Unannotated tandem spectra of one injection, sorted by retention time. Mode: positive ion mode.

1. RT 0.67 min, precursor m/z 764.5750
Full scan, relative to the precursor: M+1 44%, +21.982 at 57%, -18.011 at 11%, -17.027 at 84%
strong (>30%): 339.305 311.270
medium (5-30%): 313.287
weak (<5%): 764.576 711.515 577.561 575.543 340.308 337.284 325.285 310.314 285.258 107.086 95.085

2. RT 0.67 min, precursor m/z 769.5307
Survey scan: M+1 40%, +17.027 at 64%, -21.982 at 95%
strong (>30%): 769.534 459.268 431.236 311.270
medium (5-30%): 339.305
weak (<5%): 764.541 597.508 433.249 361.300 359.275 337.286 313.287 147.119 120.967

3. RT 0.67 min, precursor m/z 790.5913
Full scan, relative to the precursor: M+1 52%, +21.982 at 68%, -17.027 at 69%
strong (>30%): 769.523 354.293 339.305 337.284 308.307
medium (5-30%): 737.547 603.563 601.552 459.262 431.236 385.289 365.321 325.290 311.275

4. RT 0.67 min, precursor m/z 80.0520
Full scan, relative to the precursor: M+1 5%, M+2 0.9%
strong (>30%): 80.052 53.041
medium (5-30%): 78.035
weak (<5%): 51.026

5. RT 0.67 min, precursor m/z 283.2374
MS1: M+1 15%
strong (>30%): 135.125 119.056 97.103 95.085 83.088 81.077 80.050 78.988 69.074 67.055 57.035 55.056 53.039 43.057

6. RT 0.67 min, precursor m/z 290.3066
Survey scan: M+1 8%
strong (>30%): 290.307 107.092 106.088
medium (5-30%): 108.092 89.079 88.077 86.097 85.103 72.092 71.069 70.071 59.078 58.079 57.072

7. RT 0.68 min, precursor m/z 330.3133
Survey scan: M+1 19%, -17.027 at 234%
strong (>30%): 74.061
medium (5-30%): 282.292 270.288 60.046
weak (<5%): 312.295 300.301 294.284 264.275 254.291 252.276 72.081 67.056 57.071 56.050

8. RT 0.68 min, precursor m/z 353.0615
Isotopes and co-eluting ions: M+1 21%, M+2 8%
strong (>30%): 353.061
weak (<5%): 289.099 282.296 273.102 271.083 255.083 81.071 74.061 71.094 69.074 67.057 59.052 57.071 55.054

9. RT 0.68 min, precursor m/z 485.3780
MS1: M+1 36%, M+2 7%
strong (>30%): 485.382
medium (5-30%): 302.208 184.176 102.095
weak (<5%): 424.335 385.278 353.061 271.085 123.123 84.083 59.058 57.074 53.955 42.013

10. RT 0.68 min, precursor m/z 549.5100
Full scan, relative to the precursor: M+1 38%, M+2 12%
strong (>30%): 549.512 485.382
medium (5-30%): 547.824 239.243 237.233 219.224 137.135 121.105 111.118 102.092 95.089 83.090 81.072 67.057

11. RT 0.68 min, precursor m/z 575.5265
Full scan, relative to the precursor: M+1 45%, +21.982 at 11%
strong (>30%): 575.526
medium (5-30%): 549.506 237.228 95.085 81.072
weak (<5%): 265.261 219.215 163.147 135.125 121.103 111.120 97.106 83.088 69.072

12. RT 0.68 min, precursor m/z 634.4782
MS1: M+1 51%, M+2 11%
strong (>30%): 575.523
medium (5-30%): 627.234 617.453 317.257 293.691 235.135 177.114 133.095 131.076 89.065 87.049
weak (<5%): 132.970 116.038 115.085

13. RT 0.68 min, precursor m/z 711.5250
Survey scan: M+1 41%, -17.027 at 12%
strong (>30%): 711.522
weak (<5%): 684.497 617.463 457.186 419.275 312.273 311.273 286.253 285.256 265.274 185.897 182.103 155.021 150.060

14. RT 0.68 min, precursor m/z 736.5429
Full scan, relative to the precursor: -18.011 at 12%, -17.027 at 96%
strong (>30%): 711.526 311.278
medium (5-30%): 736.532 701.533 579.552 577.517 549.535 499.283 486.380 356.022 339.300 337.286 285.246 283.237

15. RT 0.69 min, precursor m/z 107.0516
strong (>30%): 77.040
medium (5-30%): 107.053 105.047 91.059 81.037 79.061 53.042 51.026
weak (<5%): 104.916 95.854 95.055 93.980 55.019 44.961

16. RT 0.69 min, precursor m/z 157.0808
strong (>30%): 157.078 130.068
medium (5-30%): 103.060 99.066 67.056 59.069 58.068 57.020 55.018 53.042 45.033 44.053 43.019 41.038

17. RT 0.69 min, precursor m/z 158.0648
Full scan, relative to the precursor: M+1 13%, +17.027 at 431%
strong (>30%): 130.068
medium (5-30%): 143.078 131.071 103.058 95.089 77.040 69.071 67.064 58.064 57.071 53.040 46.029 43.057 41.039

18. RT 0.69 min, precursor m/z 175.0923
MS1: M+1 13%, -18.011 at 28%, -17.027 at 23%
strong (>30%): 132.045 130.071
medium (5-30%): 158.068 157.080 104.052 77.041
weak (<5%): 128.051 118.068 115.058 105.038 91.057 82.035 44.049 41.040

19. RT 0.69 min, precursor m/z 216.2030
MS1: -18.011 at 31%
strong (>30%): 95.088 83.086 81.071 69.071 55.055
medium (5-30%): 121.105 109.104 107.090 97.104 93.072 79.058 67.053 57.071 43.056

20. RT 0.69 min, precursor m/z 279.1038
strong (>30%): 149.029
medium (5-30%): 279.102 201.056 57.071
weak (<5%): 121.034

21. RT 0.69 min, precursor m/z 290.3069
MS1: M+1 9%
strong (>30%): 290.308 149.024 107.095 106.086
medium (5-30%): 279.106 201.054 108.096 88.077 72.093 71.088 70.066 58.073 57.070 43.057

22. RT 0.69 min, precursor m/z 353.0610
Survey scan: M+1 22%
strong (>30%): 353.061
medium (5-30%): 271.090
weak (<5%): 290.308 289.083 273.102 109.105 107.093 83.088 70.101 69.072 67.057 57.065 55.058 49.942

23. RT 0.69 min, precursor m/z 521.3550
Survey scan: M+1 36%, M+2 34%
strong (>30%): 485.377
medium (5-30%): 360.166 353.069 337.083 237.226 155.014 97.106 84.085 81.071 71.091
weak (<5%): 135.130 104.123 99.044 95.057

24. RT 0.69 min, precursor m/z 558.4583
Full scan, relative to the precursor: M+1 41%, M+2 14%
strong (>30%): 558.457
medium (5-30%): 485.364 256.272
weak (<5%): 556.745 521.485 171.149 149.175 133.097 116.070 85.955 80.069 67.018 55.950 43.957

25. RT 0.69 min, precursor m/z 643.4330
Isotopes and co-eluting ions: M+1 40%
strong (>30%): 616.416
medium (5-30%): 558.450 352.167 278.121
weak (<5%): 545.465 380.189 339.298 334.163 296.143 207.006 198.159 180.144 175.141 165.195

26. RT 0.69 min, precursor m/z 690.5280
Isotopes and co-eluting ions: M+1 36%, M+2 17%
strong (>30%): 673.511 616.416 575.516 423.308 282.292 133.089
medium (5-30%): 309.315 307.230 278.121 249.183 231.168 191.138 117.094 115.076

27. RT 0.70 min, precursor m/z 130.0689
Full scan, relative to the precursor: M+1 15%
strong (>30%): 130.068 103.057 77.041
medium (5-30%): 128.058 102.049
weak (<5%): 81.035 74.028 57.072 55.000 53.040 51.025 50.017 46.063 44.052

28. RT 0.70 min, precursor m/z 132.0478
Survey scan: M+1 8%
strong (>30%): 130.071 77.040 62.929 57.056 44.050 41.039
medium (5-30%): 115.059 105.061 86.099 69.073 59.048 58.066 56.052 42.035

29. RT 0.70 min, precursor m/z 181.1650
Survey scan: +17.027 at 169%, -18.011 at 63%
strong (>30%): 123.089 108.054 107.051 98.979 91.051 88.070 83.059 79.054 78.048 77.041 74.026 69.025 67.058 55.059

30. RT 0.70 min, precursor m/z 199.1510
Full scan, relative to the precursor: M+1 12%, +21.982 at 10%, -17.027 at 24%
strong (>30%): 109.104 67.056
medium (5-30%): 95.087 83.089 81.072 55.056 43.057
weak (<5%): 155.110 119.089 91.057 85.068 79.055 69.072 59.052

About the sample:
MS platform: ABI Sciex 6600 TripleTOF
Preparation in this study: Cells extracted with acetonitrile:methanol:water 2:2:1 with labeled internal standards, homogenized, sonicated, dried, reconstituted in 50% acetonitrile; HILIC (BEH Amide) UPLC with TripleTOF 6600 IDA, positive mode.
Run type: pooled QC
Sample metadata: sample source: MCF-7 cell; chromatography: Reversed phase; ACQUITY UPLC BEH Amide (100 x 2.1mm,1.7um); treatment: quality control; material: Breast cancer cells
Study: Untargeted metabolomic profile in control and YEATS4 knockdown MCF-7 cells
